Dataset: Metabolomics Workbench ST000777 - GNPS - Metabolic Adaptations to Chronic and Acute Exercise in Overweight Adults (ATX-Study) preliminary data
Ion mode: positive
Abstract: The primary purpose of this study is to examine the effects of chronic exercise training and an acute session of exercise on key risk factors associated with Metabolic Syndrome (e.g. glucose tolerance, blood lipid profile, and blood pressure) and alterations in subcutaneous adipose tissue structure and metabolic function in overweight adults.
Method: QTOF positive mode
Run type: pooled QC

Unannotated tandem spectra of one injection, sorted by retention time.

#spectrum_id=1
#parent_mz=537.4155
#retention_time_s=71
m/z (Th)   I
520.1503   1.00
520.2581   0.63
520.2269   0.50
409.3059   0.33
372.9444   0.32
520.4255   0.25
478.1861   0.24
502.4034   0.12
105.0751   0.11
105.0656   0.06

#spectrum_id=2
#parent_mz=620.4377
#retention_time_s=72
m/z (Th)   I
620.4346   1.00
558.2963   0.48
603.4069   0.14
499.2054   0.13
560.2961   0.10
502.2728   0.09
558.2736   0.07
559.2885   0.03
520.3402   0.03
321.2036   0.03

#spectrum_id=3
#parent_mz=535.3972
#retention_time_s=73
m/z (Th)   I
535.4003   1.00
339.2597   0.21
414.9565   0.11
517.3745   0.08
500.3698   0.08
184.0781   0.05
339.2316   0.03
59.0601    0.01

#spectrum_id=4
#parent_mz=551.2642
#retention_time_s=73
m/z (Th)   I
551.2621   1.00
59.0631    0.07
104.1054   0.05

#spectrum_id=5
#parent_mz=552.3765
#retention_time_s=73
m/z (Th)   I
494.3284   1.00
552.3747   0.29
184.0698   0.08
184.0759   0.05

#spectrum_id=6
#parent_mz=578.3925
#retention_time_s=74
m/z (Th)   I
520.3405   1.00
184.0733   0.16
578.3950   0.11
502.3289   0.07

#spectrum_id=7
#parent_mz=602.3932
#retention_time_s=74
m/z (Th)   I
544.3399   1.00
602.3937   0.15
184.0738   0.15
526.3334   0.07
585.2576   0.06
104.1100   0.05

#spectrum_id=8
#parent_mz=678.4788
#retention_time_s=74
m/z (Th)   I
678.4864   1.00
618.1852   0.94
618.3115   0.18
617.1856   0.11
661.4479   0.10
617.1603   0.08
291.2344   0.06
558.3094   0.05
661.4767   0.04
618.2635   0.04
615.3331   0.04
559.1868   0.04
616.1754   0.03
616.2560   0.03

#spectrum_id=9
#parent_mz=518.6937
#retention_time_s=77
m/z (Th)   I
459.2552   1.00
143.1553   0.42
146.9832   0.39
313.2812   0.26
402.3271   0.23
184.0789   0.22
88.1140    0.11

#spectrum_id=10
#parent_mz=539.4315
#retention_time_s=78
m/z (Th)   I
502.3249   1.00
521.4073   0.51
319.1948   0.43
502.2767   0.36
455.1827   0.32
184.0755   0.25
455.2053   0.17
379.3155   0.16
539.4237   0.14
240.1007   0.13
104.1059   0.12
467.3682   0.09
455.1656   0.09
337.2819   0.07
136.9324   0.07
104.1161   0.06
509.7824   0.05
503.4161   0.05

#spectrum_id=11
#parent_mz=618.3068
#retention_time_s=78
m/z (Th)   I
618.3071   1.00
558.2916   0.23
502.2622   0.15
455.1852   0.06
559.1835   0.05
319.1959   0.04
439.2018   0.03
559.1731   0.03
104.1099   0.02
296.0525   0.02
236.9932   0.01
375.2252   0.01
499.2295   0.01

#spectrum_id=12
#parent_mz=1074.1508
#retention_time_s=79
m/z (Th)   I
1062.6832  1.00
1061.6761  0.87
483.2513   0.67
543.3229   0.62
566.3275   0.57
542.3308   0.44
520.3345   0.34
1062.6460  0.33
542.3193   0.32
520.3593   0.14
507.2543   0.14
1062.7151  0.13
802.9971   0.12
545.3750   0.10
542.2975   0.10
1061.6290  0.07

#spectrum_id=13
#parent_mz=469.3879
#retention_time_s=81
m/z (Th)   I
469.3896   1.00
433.3660   0.57
415.3560   0.48
349.1664   0.17
291.2351   0.14
451.3824   0.13
397.3526   0.10
405.3760   0.08
367.3541   0.07
349.3458   0.05
307.2626   0.04
273.2220   0.04
263.2381   0.04
283.1743   0.04
184.0690   0.04
119.0874   0.03
149.1316   0.03
335.2983   0.03

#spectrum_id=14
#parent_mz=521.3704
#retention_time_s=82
m/z (Th)   I
184.0735   1.00
503.3330   0.55
185.0766   0.27
104.1078   0.21
124.9997   0.08
105.1110   0.05
86.0978    0.05
519.6852   0.04
338.2777   0.04

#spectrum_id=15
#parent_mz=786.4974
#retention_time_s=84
m/z (Th)   I
786.4958   1.00
558.2866   0.10
542.3281   0.07
518.3153   0.05
726.3252   0.05
104.1077   0.04
508.3451   0.02
616.1738   0.02
184.0689   0.02
502.2473   0.01
455.1740   0.01

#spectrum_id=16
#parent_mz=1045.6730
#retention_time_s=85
m/z (Th)   I
1045.6829  1.00
544.3477   0.14
518.3260   0.06
526.3521   0.05
497.3399   0.04
520.3354   0.04
568.3371   0.04
542.3169   0.03
984.5253   0.02
534.3519   0.02
543.3354   0.02
542.2964   0.02
104.1074   0.02
496.3276   0.02
459.2452   0.01
518.3046   0.01
543.3237   0.01
519.3494   0.01

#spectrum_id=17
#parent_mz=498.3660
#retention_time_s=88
m/z (Th)   I
184.0733   1.00
185.0768   0.48
186.0783   0.37
480.3372   0.29
104.1080   0.09
125.0001   0.07
86.0978    0.06
372.9758   0.04
315.2784   0.03

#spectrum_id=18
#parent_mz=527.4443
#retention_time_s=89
m/z (Th)   I
527.4462   1.00
184.0714   0.35
510.3186   0.30
104.1061   0.10
59.0642    0.08
468.2903   0.06
510.3468   0.05
509.2785   0.05
299.1113   0.04
497.7867   0.04
478.3244   0.03
424.2232   0.03
424.2523   0.03
124.9996   0.03
396.2129   0.02
386.2891   0.02
161.0209   0.02
162.9434   0.02

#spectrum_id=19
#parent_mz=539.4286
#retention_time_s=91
m/z (Th)   I
539.4361   1.00
504.4026   0.85
391.3552   0.70
521.4197   0.69
521.4654   0.46
503.3951   0.45
486.4010   0.34
467.3922   0.22
503.4214   0.17
343.2632   0.09
81.0685    0.05

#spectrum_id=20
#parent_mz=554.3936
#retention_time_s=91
m/z (Th)   I
496.3406   1.00
554.3970   0.15
184.0733   0.15
478.3294   0.08

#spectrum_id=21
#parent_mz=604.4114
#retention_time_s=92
m/z (Th)   I
546.3549   1.00
604.4056   0.12
184.0733   0.11
528.3503   0.07
546.4001   0.05
104.1073   0.04

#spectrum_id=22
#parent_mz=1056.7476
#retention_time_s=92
m/z (Th)   I
518.3246   1.00
1056.7463  0.48
459.2486   0.09
496.3422   0.04
1013.6601  0.04

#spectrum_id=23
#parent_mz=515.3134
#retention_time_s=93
m/z (Th)   I
515.3146   1.00
478.3272   0.12
485.7821   0.11
431.1866   0.06
104.1097   0.04
313.2709   0.04
162.9438   0.03
184.0719   0.03
478.3443   0.02
295.1968   0.01

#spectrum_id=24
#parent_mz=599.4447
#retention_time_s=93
m/z (Th)   I
599.4407   1.00
498.3572   0.26
104.1096   0.23
539.2762   0.09
497.3400   0.05
360.1885   0.05
166.9445   0.02

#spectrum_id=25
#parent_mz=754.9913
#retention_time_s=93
m/z (Th)   I
518.3220   1.00
496.3392   0.80
754.9931   0.41
459.2515   0.41
478.3355   0.24
519.3297   0.20
184.0761   0.19
599.4434   0.07
104.1039   0.06

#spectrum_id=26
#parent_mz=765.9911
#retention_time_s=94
m/z (Th)   I
518.3236   1.00
459.2498   0.35
765.9836   0.30
460.2447   0.10
519.3186   0.09
519.3504   0.05
104.1064   0.04

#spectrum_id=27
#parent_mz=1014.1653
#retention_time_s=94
m/z (Th)   I
518.3244   1.00
459.2501   0.42
1014.1589  0.21
519.3185   0.09
104.1089   0.03

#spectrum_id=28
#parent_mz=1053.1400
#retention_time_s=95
m/z (Th)   I
1053.1470  1.00
518.3250   0.27
1022.1496  0.14
459.2505   0.12
104.1066   0.07
518.3512   0.03
599.4312   0.01

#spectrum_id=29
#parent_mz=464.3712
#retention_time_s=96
m/z (Th)   I
223.1708   1.00
447.3398   0.83
429.3488   0.33
411.3313   0.32
205.1593   0.30
187.1420   0.24
429.3237   0.14
107.0844   0.12
401.3574   0.09
387.3223   0.09
163.1476   0.08
229.1516   0.07
429.3654   0.06
167.1049   0.06
153.0962   0.06
331.2642   0.05
97.1033    0.05
149.0895   0.04

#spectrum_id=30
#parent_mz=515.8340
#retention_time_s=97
m/z (Th)   I
478.3287   1.00
104.1069   0.82
485.7754   0.63
162.9455   0.29
478.3009   0.29
431.1906   0.24
295.1959   0.20
313.2746   0.19
419.2550   0.18
296.0554   0.17
475.2112   0.15
184.0738   0.14
86.0986    0.14
476.7783   0.14
316.9624   0.12
290.9355   0.12
486.2859   0.11
479.3434   0.11

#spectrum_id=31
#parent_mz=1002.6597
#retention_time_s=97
m/z (Th)   I
1002.6595  1.00
991.6741   0.20
496.3445   0.10
518.3265   0.04
992.6632   0.03
755.0019   0.02
459.2541   0.02
910.5482   0.02
510.3513   0.02
991.7300   0.02
478.3226   0.01
184.0714   0.01
599.4496   0.01
924.5659   0.01
999.6203   0.01
386.0629   0.01
104.1072   0.01

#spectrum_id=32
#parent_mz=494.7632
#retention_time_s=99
m/z (Th)   I
478.3219   1.00
184.0740   0.98
476.3932   0.25
477.2835   0.17
476.3138   0.17
431.1928   0.16
472.7719   0.08
459.3561   0.08
104.1036   0.08
136.9404   0.07
463.7604   0.04

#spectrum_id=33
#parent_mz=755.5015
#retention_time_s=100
m/z (Th)   I
518.3242   1.00
496.3402   0.84
755.4958   0.81
519.3242   0.37
497.3439   0.36
459.2415   0.24
478.3259   0.19
184.0717   0.17
104.1068   0.10
592.1667   0.09
693.2770   0.08
695.2730   0.07
519.3524   0.04
702.3707   0.04
520.3324   0.03

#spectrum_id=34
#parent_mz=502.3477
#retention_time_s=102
m/z (Th)   I
502.3497   1.00
443.2780   0.41
399.2456   0.07
459.2460   0.05
313.2720   0.05
405.3550   0.04
339.2936   0.03
422.3866   0.03
104.1084   0.03
161.0180   0.03

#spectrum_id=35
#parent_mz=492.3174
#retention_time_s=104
m/z (Th)   I
475.2972   1.00
363.1628   0.47
419.2419   0.40
475.3811   0.31
363.1772   0.27
307.1085   0.25
251.0511   0.23
431.1903   0.08
88.1158    0.05
251.0403   0.04
86.0993    0.04

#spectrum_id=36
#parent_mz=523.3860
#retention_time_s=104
m/z (Th)   I
184.0741   1.00
505.3503   0.53
185.0771   0.26
104.1081   0.19
125.0002   0.07
340.2938   0.05
105.1114   0.05
86.0976    0.04

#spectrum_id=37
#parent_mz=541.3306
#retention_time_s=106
m/z (Th)   I
541.3322   1.00
504.3420   0.15
104.1087   0.12
523.4279   0.08
321.2128   0.07
481.1416   0.07
511.7925   0.02
263.2323   0.01

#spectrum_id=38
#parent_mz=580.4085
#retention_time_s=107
m/z (Th)   I
522.3575   1.00
580.4086   0.17
184.0738   0.12
504.3483   0.06

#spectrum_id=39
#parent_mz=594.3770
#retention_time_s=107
m/z (Th)   I
535.2829   1.00
184.0728   0.19
104.1070   0.09
431.1895   0.07
370.1819   0.06
478.2620   0.05
184.0832   0.04
95.0845    0.03
162.9391   0.03

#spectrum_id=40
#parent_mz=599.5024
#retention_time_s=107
m/z (Th)   I
319.1951   1.00
59.0646    0.04

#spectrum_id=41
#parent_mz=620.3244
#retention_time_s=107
m/z (Th)   I
620.3264   1.00
560.3016   0.13
457.2087   0.09
321.2068   0.08
504.2894   0.07
104.1088   0.06
445.2016   0.05
445.2145   0.02
184.0752   0.01

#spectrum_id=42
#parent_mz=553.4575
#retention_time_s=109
m/z (Th)   I
553.4619   1.00
493.1529   0.88
536.3358   0.55
536.4109   0.35
510.2593   0.34
496.3463   0.33
521.3397   0.26
493.1864   0.20
493.3306   0.20
535.4078   0.14
59.0657    0.09
184.0740   0.08
536.3499   0.07
536.4453   0.07

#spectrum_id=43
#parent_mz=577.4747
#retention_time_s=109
m/z (Th)   I
559.4773   1.00
523.4698   0.37
522.3627   0.36
147.1201   0.33
517.3342   0.28
523.3777   0.21
211.1326   0.18
559.3038   0.17
104.1078   0.15
59.0632    0.13
547.2543   0.12
121.0996   0.10
263.2366   0.09
547.3121   0.08
123.1190   0.06

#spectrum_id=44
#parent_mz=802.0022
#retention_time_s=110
m/z (Th)   I
802.0051   1.00
541.3342   0.15
522.3530   0.08
697.4301   0.05
104.1086   0.04
518.3206   0.04
184.0744   0.02

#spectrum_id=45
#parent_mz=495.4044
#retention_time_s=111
m/z (Th)   I
477.3882   1.00
441.3689   0.76
184.0656   0.58
459.3777   0.47
477.4080   0.43

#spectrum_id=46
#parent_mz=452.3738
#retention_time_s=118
m/z (Th)   I
452.3785   1.00
417.3391   0.20
85.0344    0.09
314.1487   0.07

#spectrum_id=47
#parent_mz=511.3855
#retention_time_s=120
m/z (Th)   I
184.0733   1.00
493.3502   0.57
185.0760   0.26
104.1079   0.21
125.0005   0.08
105.1112   0.07
328.2916   0.06
86.0981    0.04
509.7317   0.03

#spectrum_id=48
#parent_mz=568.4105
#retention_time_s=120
m/z (Th)   I
510.3567   1.00
184.0737   0.16
568.4081   0.13
492.3487   0.07

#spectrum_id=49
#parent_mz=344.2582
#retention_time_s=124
m/z (Th)   I
327.0777   1.00
327.0088   0.64
98.9848    0.33
174.9931   0.31
250.9997   0.26
327.2081   0.13
344.2580   0.07
233.0397   0.05
152.0603   0.05
215.0253   0.05

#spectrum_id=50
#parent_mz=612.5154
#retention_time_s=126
m/z (Th)   I
577.4863   1.00
595.4949   0.84
612.5244   0.44
559.4766   0.34
435.3500   0.13
391.3608   0.12
279.2343   0.07
552.4497   0.07
471.2871   0.06
375.3749   0.05
405.3725   0.05
541.4821   0.05
121.1031   0.05
477.3895   0.05
487.0560   0.05
449.2411   0.04
531.4382   0.04
551.4482   0.04

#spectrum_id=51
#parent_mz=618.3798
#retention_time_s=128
m/z (Th)   I
559.1699   1.00
618.3841   0.75
558.4416   0.39
600.4630   0.28
338.2362   0.14
601.2310   0.11
557.1455   0.10
558.1757   0.10
340.2477   0.10
500.1638   0.09
88.1125    0.09
557.4504   0.08
499.1372   0.07
454.2026   0.07

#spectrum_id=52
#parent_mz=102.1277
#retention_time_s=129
m/z (Th)   I
102.1301   1.00
60.0475    0.40
60.0844    0.17
59.0650    0.01

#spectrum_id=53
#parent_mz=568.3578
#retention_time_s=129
m/z (Th)   I
510.3497   1.00
510.3727   0.82
568.3564   0.58
508.2603   0.54
184.0690   0.27
465.2393   0.17

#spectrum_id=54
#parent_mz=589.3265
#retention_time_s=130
m/z (Th)   I
589.3292   1.00
469.1580   0.27
529.1796   0.07
469.1666   0.07
59.0626    0.05
433.3349   0.02
311.2074   0.02
281.2405   0.02

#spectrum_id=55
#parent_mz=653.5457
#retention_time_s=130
m/z (Th)   I
653.5490   1.00
593.3947   0.79
635.4313   0.53
533.3102   0.36
593.2977   0.26
593.4201   0.22
617.4176   0.21
184.0751   0.15
59.0654    0.12
533.3356   0.12
593.5271   0.10
593.2358   0.10
337.2106   0.06
633.4424   0.05
593.3673   0.05
375.1788   0.04
295.2008   0.04
552.4466   0.02

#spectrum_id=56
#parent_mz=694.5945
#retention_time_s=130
m/z (Th)   I
634.4376   1.00
574.4203   0.52
579.5323   0.41
635.3297   0.15
694.5942   0.12
573.4201   0.09
511.3351   0.06
634.3361   0.04
377.1909   0.04
184.0749   0.03

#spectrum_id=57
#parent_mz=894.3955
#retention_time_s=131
m/z (Th)   I
894.3994   1.00
638.1578   0.73
594.1694   0.17
521.1499   0.07
498.1556   0.03

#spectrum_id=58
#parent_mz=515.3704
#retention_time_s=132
m/z (Th)   I
515.3761   1.00
411.1794   0.36
265.1801   0.17
273.1866   0.13
456.2978   0.11
247.1681   0.10
455.1866   0.09
291.1933   0.07
456.3234   0.07
323.2303   0.03

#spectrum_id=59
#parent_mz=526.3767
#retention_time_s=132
m/z (Th)   I
526.3813   1.00
184.0736   0.24
185.0785   0.11
186.0789   0.07
508.3805   0.06
468.1517   0.02
124.9998   0.01
104.1076   0.01

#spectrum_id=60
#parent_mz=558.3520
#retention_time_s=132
m/z (Th)   I
499.2902   1.00
353.2980   0.33
541.4512   0.32
505.4248   0.18
104.1126   0.04
263.2415   0.03
